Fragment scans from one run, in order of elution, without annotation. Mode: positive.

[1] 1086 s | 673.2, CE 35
**++ 10–40 %** 626.9
**+++ > 40 %** 381.7; 610.0

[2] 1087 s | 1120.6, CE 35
**+++ > 40 %** 769.4

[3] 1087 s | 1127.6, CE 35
**+++ > 40 %** 437.9

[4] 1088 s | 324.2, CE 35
**+++ > 40 %** 268.2

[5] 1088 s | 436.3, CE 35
**+ ≤ 10 %** 259.9; 279.3; 381.2
**+++ > 40 %** 391.1

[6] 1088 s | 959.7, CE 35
**+++ > 40 %** 333.8

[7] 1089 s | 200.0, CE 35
**+ ≤ 10 %** 176.5; 182.0
**+++ > 40 %** 158.8

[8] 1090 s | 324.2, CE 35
**+++ > 40 %** 268.2

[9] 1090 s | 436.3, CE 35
**+ ≤ 10 %** 393.4; 408.1
**++ 10–40 %** 390.2
**+++ > 40 %** 391.0

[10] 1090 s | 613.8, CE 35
**++ 10–40 %** 340.1; 455.4; 485.0; 571.5
**+++ > 40 %** 549.8; 595.1

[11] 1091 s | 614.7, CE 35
**+++ > 40 %** 543.4; 558.0

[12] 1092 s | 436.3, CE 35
**+ ≤ 10 %** 211.0; 408.2
**+++ > 40 %** 391.0

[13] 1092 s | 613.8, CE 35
**+++ > 40 %** 454.6; 596.3

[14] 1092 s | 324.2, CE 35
**+ ≤ 10 %** 212.0
**++ 10–40 %** 268.2
**+++ > 40 %** 269.2

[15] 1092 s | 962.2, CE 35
**+++ > 40 %** 705.8

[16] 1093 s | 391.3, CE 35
**++ 10–40 %** 166.4
**+++ > 40 %** 149.4; 261.3; 278.8; 280.0

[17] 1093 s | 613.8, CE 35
**++ 10–40 %** 517.0; 524.2; 539.6; 593.9; 595.8
**+++ > 40 %** 559.4; 592.4

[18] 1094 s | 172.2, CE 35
**+ ≤ 10 %** 129.8; 132.0; 151.6
**++ 10–40 %** 136.8; 144.0; 154.1
**+++ > 40 %** 130.9

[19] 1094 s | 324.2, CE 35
**++ 10–40 %** 268.2
**+++ > 40 %** 269.3

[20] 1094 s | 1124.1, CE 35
**++ 10–40 %** 433.1
**+++ > 40 %** 879.2; 1101.9; 1124.2

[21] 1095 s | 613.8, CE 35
**++ 10–40 %** 569.8
**+++ > 40 %** 395.3; 509.3; 593.2

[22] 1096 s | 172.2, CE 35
**+ ≤ 10 %** 148.9; 155.0
**++ 10–40 %** 154.0
**+++ > 40 %** 130.8

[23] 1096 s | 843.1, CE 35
**+++ > 40 %** 796.3

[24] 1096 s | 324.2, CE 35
**++ 10–40 %** 268.2
**+++ > 40 %** 269.2

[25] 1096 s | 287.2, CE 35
**++ 10–40 %** 99.1; 205.2; 212.0; 233.5; 243.0; 269.3; 277.9
**+++ > 40 %** 222.8; 225.0; 231.3; 246.0; 248.8; 258.9

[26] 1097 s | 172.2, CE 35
**+ ≤ 10 %** 112.9; 115.0; 115.7; 129.9
**++ 10–40 %** 154.0
**+++ > 40 %** 130.8

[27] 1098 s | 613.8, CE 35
**+++ > 40 %** 416.5; 473.5; 583.9; 604.5

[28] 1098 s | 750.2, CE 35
**+++ > 40 %** 539.3

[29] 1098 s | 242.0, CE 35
**++ 10–40 %** 171.9; 197.2; 220.8
**+++ > 40 %** 200.9

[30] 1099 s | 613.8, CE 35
**++ 10–40 %** 168.5
**+++ > 40 %** 279.7; 507.9

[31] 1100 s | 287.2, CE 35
**+ ≤ 10 %** 214.5; 230.8; 245.1
**++ 10–40 %** 106.6; 160.7; 171.1; 174.7; 188.8; 211.2; 222.8; 229.2; 241.5; 242.3; 245.8; 263.8; 267.2; 268.5; 269.4; 270.1
**+++ > 40 %** 199.2; 225.0

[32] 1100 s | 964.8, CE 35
**+++ > 40 %** 482.1; 764.2

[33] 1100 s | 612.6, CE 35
**++ 10–40 %** 200.4; 548.6
**+++ > 40 %** 532.8; 550.1; 589.5; 594.6; 595.3

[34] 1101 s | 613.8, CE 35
**+++ > 40 %** 189.1; 336.4

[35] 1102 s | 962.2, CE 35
**++ 10–40 %** 598.9
**+++ > 40 %** 269.4; 518.1; 591.5

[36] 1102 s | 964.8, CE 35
**+++ > 40 %** 295.6; 423.5; 946.7

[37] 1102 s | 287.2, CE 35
**++ 10–40 %** 149.2; 169.1; 230.5; 247.1; 266.4; 270.0
**+++ > 40 %** 187.0; 251.1; 268.9

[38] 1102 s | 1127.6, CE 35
**+++ > 40 %** 822.0

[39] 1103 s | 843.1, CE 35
**+++ > 40 %** 801.9

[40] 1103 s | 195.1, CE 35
**+ ≤ 10 %** 88.9; 132.9; 154.0
**++ 10–40 %** 176.8
**+++ > 40 %** 138.0

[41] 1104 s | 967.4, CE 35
**+++ > 40 %** 923.9

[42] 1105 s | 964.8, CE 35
**+++ > 40 %** 483.9

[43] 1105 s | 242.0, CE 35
**++ 10–40 %** 224.1
**+++ > 40 %** 200.8

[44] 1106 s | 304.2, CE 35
**+ ≤ 10 %** 218.9; 256.0
**++ 10–40 %** 199.1; 244.9; 304.4
**+++ > 40 %** 259.0; 262.9; 263.8; 286.9

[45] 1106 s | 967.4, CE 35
**+++ > 40 %** 335.6

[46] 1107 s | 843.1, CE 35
**+++ > 40 %** 571.3

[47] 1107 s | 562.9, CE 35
**++ 10–40 %** 532.6
**+++ > 40 %** 546.5

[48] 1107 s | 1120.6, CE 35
**++ 10–40 %** 805.9; 1094.3
**+++ > 40 %** 475.8

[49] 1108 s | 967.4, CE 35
**++ 10–40 %** 912.6
**+++ > 40 %** 936.9

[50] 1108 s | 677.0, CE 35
**+++ > 40 %** 607.0; 638.9

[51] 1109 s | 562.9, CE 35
**++ 10–40 %** 504.0
**+++ > 40 %** 483.3; 522.0

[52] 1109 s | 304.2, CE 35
**+ ≤ 10 %** 280.7; 281.8
**++ 10–40 %** 135.9; 262.9; 263.8
**+++ > 40 %** 259.0; 286.8

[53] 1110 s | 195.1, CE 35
**+ ≤ 10 %** 88.9; 133.0; 177.1
**++ 10–40 %** 150.9
**+++ > 40 %** 138.0

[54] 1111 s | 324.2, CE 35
**+++ > 40 %** 268.2

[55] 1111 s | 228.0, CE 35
**+ ≤ 10 %** 124.9; 181.9; 183.3; 210.5
**+++ > 40 %** 187.0

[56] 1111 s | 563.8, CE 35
**++ 10–40 %** 473.0
**+++ > 40 %** 371.1; 451.0; 522.8; 536.1; 554.6

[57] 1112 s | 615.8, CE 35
**+++ > 40 %** 380.9; 531.0; 556.4

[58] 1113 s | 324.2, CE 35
**+ ≤ 10 %** 212.1
**+++ > 40 %** 268.1

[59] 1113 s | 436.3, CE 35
**+ ≤ 10 %** 407.6
**+++ > 40 %** 391.1

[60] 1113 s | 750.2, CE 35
**++ 10–40 %** 688.9
**+++ > 40 %** 401.7; 607.2

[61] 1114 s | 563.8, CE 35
**+++ > 40 %** 312.8; 541.4

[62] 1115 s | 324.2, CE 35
**+++ > 40 %** 268.2

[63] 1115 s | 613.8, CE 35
**++ 10–40 %** 216.9; 593.9
**+++ > 40 %** 534.2

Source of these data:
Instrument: LTQ-FT (Thermo Fisher Scientific)
Sample: blank injection
Data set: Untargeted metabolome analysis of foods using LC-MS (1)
